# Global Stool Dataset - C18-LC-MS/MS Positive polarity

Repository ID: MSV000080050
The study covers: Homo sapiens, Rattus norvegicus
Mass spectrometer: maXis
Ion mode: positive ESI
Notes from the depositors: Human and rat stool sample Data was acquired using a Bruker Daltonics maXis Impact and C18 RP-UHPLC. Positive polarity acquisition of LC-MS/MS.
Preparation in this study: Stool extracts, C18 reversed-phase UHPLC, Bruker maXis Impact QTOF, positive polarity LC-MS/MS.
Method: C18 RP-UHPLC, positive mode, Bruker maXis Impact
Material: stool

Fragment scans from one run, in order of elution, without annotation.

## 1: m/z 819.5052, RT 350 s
161.139 : 0.141; 429.225 : 0.205; 447.241 : 1.000; 448.243 : 0.382; 465.249 : 0.196; 622.034 : 0.128; 707.141 : 0.122; 719.716 : 0.132; 746.572 : 0.125; 819.510 : 0.363

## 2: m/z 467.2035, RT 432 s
133.090 : 0.188; 149.144 : 0.171; 155.006 : 0.188; 198.967 : 0.709; 242.955 : 0.364; 286.804 : 0.202; 311.090 : 0.643; 312.088 : 0.202; 355.082 : 1.000; 467.203 : 0.627

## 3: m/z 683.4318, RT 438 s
133.106 : 0.068; 275.035 : 0.070; 301.134 : 0.110; 393.994 : 0.068; 410.002 : 0.073; 503.170 : 0.071; 546.992 : 0.066; 584.732 : 0.071; 625.111 : 0.066; 683.431 : 1.000

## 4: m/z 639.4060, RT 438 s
243.181 : 0.046; 260.096 : 0.045; 261.072 : 0.052; 301.136 : 0.042; 401.185 : 0.046; 461.751 : 0.045; 477.094 : 0.047; 486.472 : 0.044; 499.876 : 0.043; 639.408 : 1.000

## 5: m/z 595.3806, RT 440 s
91.053 : 0.029; 183.112 : 0.033; 197.847 : 0.030; 198.073 : 0.028; 352.034 : 0.030; 375.044 : 0.034; 452.286 : 0.033; 509.268 : 0.039; 567.079 : 0.032; 595.382 : 1.000

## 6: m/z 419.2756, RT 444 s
109.100 : 0.050; 135.119 : 0.079; 162.140 : 0.071; 195.138 : 0.101; 265.193 : 0.051; 293.130 : 0.095; 324.129 : 0.052; 333.161 : 0.063; 358.278 : 0.066; 419.275 : 1.000

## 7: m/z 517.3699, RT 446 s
121.065 : 0.081; 144.060 : 0.073; 164.935 : 0.084; 188.111 : 0.073; 197.165 : 0.076; 254.105 : 0.078; 391.193 : 0.075; 426.969 : 0.085; 502.583 : 0.081; 517.371 : 1.000

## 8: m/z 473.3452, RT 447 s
116.974 : 0.077; 123.121 : 0.071; 176.984 : 0.071; 199.983 : 0.069; 235.081 : 0.078; 282.958 : 0.074; 288.037 : 0.090; 426.888 : 0.076; 459.004 : 0.069; 473.344 : 1.000

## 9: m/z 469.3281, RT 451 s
142.936 : 0.114; 149.095 : 0.122; 188.079 : 0.110; 214.999 : 0.112; 281.111 : 0.130; 283.152 : 0.132; 300.888 : 0.116; 357.137 : 0.132; 388.042 : 0.112; 469.325 : 1.000

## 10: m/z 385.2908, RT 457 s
174.927 : 0.092; 198.916 : 0.101; 240.063 : 0.097; 264.116 : 0.091; 283.038 : 0.104; 324.323 : 0.108; 325.331 : 0.102; 344.222 : 0.095; 383.323 : 0.107; 385.291 : 1.000

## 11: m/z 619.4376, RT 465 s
331.953 : 0.126; 393.971 : 0.233; 413.977 : 0.138; 415.970 : 0.114; 455.986 : 0.188; 475.992 : 0.202; 477.989 : 0.384; 540.006 : 1.000; 558.014 : 0.326; 619.437 : 0.266

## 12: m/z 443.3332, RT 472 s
133.102 : 0.037; 166.104 : 0.040; 172.095 : 0.062; 259.212 : 0.041; 261.133 : 0.038; 267.039 : 0.038; 285.230 : 0.046; 299.190 : 0.055; 397.970 : 0.044; 443.334 : 1.000

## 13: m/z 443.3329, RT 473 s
95.086 : 0.098; 132.014 : 0.098; 171.016 : 0.086; 179.011 : 0.091; 186.121 : 0.091; 264.980 : 0.103; 312.946 : 0.085; 341.266 : 0.092; 386.994 : 0.106; 443.332 : 1.000

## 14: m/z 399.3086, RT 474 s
115.963 : 0.223; 116.974 : 0.088; 133.979 : 0.172; 135.116 : 0.095; 149.032 : 0.089; 175.117 : 0.145; 289.982 : 0.109; 381.334 : 0.088; 382.307 : 0.095; 399.308 : 1.000

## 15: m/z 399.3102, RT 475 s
104.951 : 0.126; 115.961 : 0.160; 116.973 : 0.126; 117.962 : 0.195; 133.072 : 0.124; 159.085 : 0.186; 265.948 : 0.137; 288.939 : 0.137; 312.288 : 0.153; 399.307 : 1.000

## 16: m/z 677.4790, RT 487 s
134.966 : 0.106; 275.012 : 0.095; 391.854 : 0.084; 424.835 : 0.087; 448.758 : 0.079; 501.317 : 0.085; 516.851 : 0.107; 528.784 : 0.078; 625.196 : 0.079; 677.479 : 1.000

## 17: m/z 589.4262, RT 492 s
125.061 : 0.116; 148.005 : 0.125; 152.064 : 0.131; 172.096 : 0.129; 280.945 : 0.152; 291.014 : 0.127; 420.723 : 0.119; 464.721 : 0.125; 558.015 : 0.131; 589.425 : 1.000

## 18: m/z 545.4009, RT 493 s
163.119 : 0.097; 175.988 : 0.108; 184.891 : 0.111; 193.052 : 0.109; 203.051 : 0.099; 271.849 : 0.095; 321.230 : 0.118; 351.016 : 0.109; 380.183 : 0.111; 545.401 : 1.000

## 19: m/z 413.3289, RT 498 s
119.087 : 0.066; 146.107 : 0.086; 147.085 : 0.081; 160.081 : 0.066; 210.115 : 0.061; 289.219 : 0.069; 321.878 : 0.086; 393.256 : 0.061; 410.465 : 0.072; 413.323 : 1.000

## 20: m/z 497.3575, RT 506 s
93.067 : 0.155; 111.081 : 0.130; 125.997 : 0.144; 148.048 : 0.139; 163.000 : 0.141; 179.005 : 0.146; 207.062 : 0.132; 265.112 : 0.130; 440.387 : 0.155; 497.359 : 1.000

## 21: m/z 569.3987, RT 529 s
97.105 : 0.118; 164.916 : 0.094; 165.927 : 0.102; 171.047 : 0.107; 174.990 : 0.094; 204.157 : 0.116; 289.151 : 0.099; 315.204 : 0.107; 351.102 : 0.097; 569.401 : 1.000

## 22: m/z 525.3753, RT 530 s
171.073 : 0.057; 176.118 : 0.052; 184.887 : 0.050; 214.889 : 0.042; 261.133 : 0.042; 268.115 : 0.048; 486.990 : 0.042; 495.830 : 0.046; 522.600 : 0.055; 525.373 : 1.000

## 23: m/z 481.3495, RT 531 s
112.958 : 0.109; 172.008 : 0.097; 172.098 : 0.202; 184.911 : 0.136; 263.174 : 0.097; 275.744 : 0.107; 281.118 : 0.100; 329.034 : 0.095; 365.105 : 0.097; 481.349 : 1.000

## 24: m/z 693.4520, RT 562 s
125.098 : 0.058; 211.094 : 0.185; 212.094 : 0.070; 227.126 : 0.137; 284.812 : 0.060; 437.209 : 0.164; 438.221 : 0.087; 505.350 : 0.274; 506.354 : 0.068; 693.452 : 1.000

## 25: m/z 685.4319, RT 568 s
126.104 : 0.075; 227.237 : 0.071; 285.018 : 0.070; 288.881 : 0.065; 301.205 : 0.066; 403.741 : 0.068; 520.278 : 0.080; 608.374 : 0.066; 682.138 : 0.069; 685.430 : 1.000

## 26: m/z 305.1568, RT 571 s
160.094 : 0.124; 162.934 : 0.100; 184.116 : 0.096; 200.864 : 0.120; 220.148 : 0.142; 228.900 : 0.105; 236.182 : 0.115; 276.157 : 0.102; 303.136 : 0.108; 305.157 : 1.000

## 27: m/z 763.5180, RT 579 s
98.073 : 0.144; 101.070 : 1.000; 102.078 : 0.212; 245.005 : 0.159; 354.758 : 0.134; 406.759 : 0.167; 437.787 : 0.162; 450.115 : 0.157; 533.031 : 0.136; 565.721 : 0.167

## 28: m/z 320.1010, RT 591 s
108.066 : 0.128; 135.088 : 0.152; 159.102 : 0.136; 168.178 : 0.136; 176.144 : 0.601; 237.123 : 0.138; 252.114 : 1.000; 254.113 : 0.458; 255.166 : 0.154; 290.122 : 0.136

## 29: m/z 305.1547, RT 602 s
80.945 : 0.100; 95.089 : 0.112; 109.030 : 0.095; 125.072 : 0.115; 168.081 : 0.109; 216.887 : 0.095; 236.132 : 0.102; 245.895 : 0.099; 266.115 : 0.120; 305.153 : 1.000

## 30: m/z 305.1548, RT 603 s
113.065 : 0.139; 116.971 : 0.151; 124.040 : 0.119; 149.991 : 0.134; 203.080 : 0.126; 204.156 : 0.130; 212.225 : 0.134; 251.134 : 0.121; 303.142 : 0.154; 305.154 : 1.000

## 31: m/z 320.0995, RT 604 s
143.072 : 0.143; 160.115 : 0.118; 176.142 : 0.697; 190.092 : 0.122; 212.086 : 0.129; 217.098 : 0.122; 252.113 : 1.000; 253.117 : 0.335; 254.112 : 0.193; 318.164 : 0.141

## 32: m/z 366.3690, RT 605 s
88.078 : 0.093; 128.107 : 0.054; 166.987 : 0.047; 199.962 : 0.106; 200.921 : 0.048; 221.141 : 0.047; 284.292 : 1.000; 285.293 : 0.123; 325.194 : 0.047; 366.369 : 0.251

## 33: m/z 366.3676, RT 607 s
100.077 : 0.136; 102.094 : 0.144; 116.102 : 0.155; 119.088 : 0.131; 121.099 : 0.108; 165.972 : 0.149; 199.965 : 0.224; 235.121 : 0.108; 284.290 : 1.000; 285.291 : 0.167

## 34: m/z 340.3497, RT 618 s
83.085 : 0.138; 92.053 : 0.124; 98.105 : 0.116; 105.063 : 0.123; 114.095 : 0.138; 160.060 : 0.121; 239.082 : 0.143; 256.262 : 0.193; 325.114 : 0.111; 340.349 : 1.000

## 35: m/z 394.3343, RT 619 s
94.071 : 0.025; 106.060 : 0.023; 134.094 : 0.316; 135.096 : 0.022; 227.194 : 0.023; 322.246 : 0.123; 323.254 : 0.079; 324.259 : 0.026; 379.296 : 0.025; 394.338 : 1.000

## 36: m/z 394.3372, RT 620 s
87.041 : 0.027; 95.084 : 0.029; 124.089 : 0.027; 125.083 : 0.028; 134.094 : 0.184; 265.083 : 0.035; 322.248 : 0.034; 323.249 : 0.059; 392.262 : 0.029; 394.338 : 1.000

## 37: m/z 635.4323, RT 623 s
200.991 : 0.108; 207.016 : 0.110; 255.235 : 0.122; 301.052 : 0.155; 402.190 : 0.110; 508.240 : 0.128; 509.288 : 0.114; 621.996 : 0.108; 633.400 : 0.155; 635.431 : 1.000

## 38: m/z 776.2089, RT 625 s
223.056 : 0.402; 281.044 : 0.590; 285.004 : 0.308; 299.052 : 0.776; 355.060 : 1.000; 356.059 : 0.697; 357.057 : 0.337; 359.018 : 0.328; 371.089 : 0.460; 445.103 : 0.274

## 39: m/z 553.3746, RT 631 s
263.189 : 0.073; 313.172 : 1.000; 314.175 : 0.203; 315.170 : 0.065; 553.375 : 0.478

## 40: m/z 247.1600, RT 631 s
83.057 : 0.219; 101.059 : 0.130; 103.049 : 0.122; 121.088 : 0.098; 124.084 : 1.000; 135.079 : 0.094; 141.065 : 0.108; 148.082 : 0.168; 150.108 : 0.100; 165.112 : 0.108

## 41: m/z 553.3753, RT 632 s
263.192 : 0.077; 312.162 : 0.060; 313.173 : 1.000; 314.177 : 0.229; 315.170 : 0.070; 553.374 : 0.496

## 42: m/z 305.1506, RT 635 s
92.044 : 0.079; 96.075 : 0.089; 129.059 : 0.079; 159.098 : 0.085; 176.951 : 0.099; 189.125 : 0.075; 237.134 : 0.096; 247.142 : 0.074; 303.133 : 0.142; 305.150 : 1.000

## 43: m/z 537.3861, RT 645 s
108.924 : 0.102; 117.052 : 0.102; 133.088 : 0.130; 169.190 : 0.095; 214.881 : 0.130; 282.274 : 0.161; 300.042 : 0.095; 327.196 : 0.104; 535.394 : 0.109; 537.384 : 1.000

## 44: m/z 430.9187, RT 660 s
90.979 : 0.905; 156.951 : 0.116; 158.966 : 1.000; 162.031 : 0.100; 215.007 : 0.100; 226.955 : 0.761; 227.956 : 0.131; 294.948 : 0.201; 311.301 : 0.103; 363.162 : 0.110

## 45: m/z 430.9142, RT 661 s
90.978 : 0.851; 158.965 : 1.000; 177.064 : 0.068; 184.892 : 0.099; 226.952 : 0.631; 228.955 : 0.077; 268.058 : 0.111; 269.057 : 0.071; 362.065 : 0.075; 429.238 : 0.091
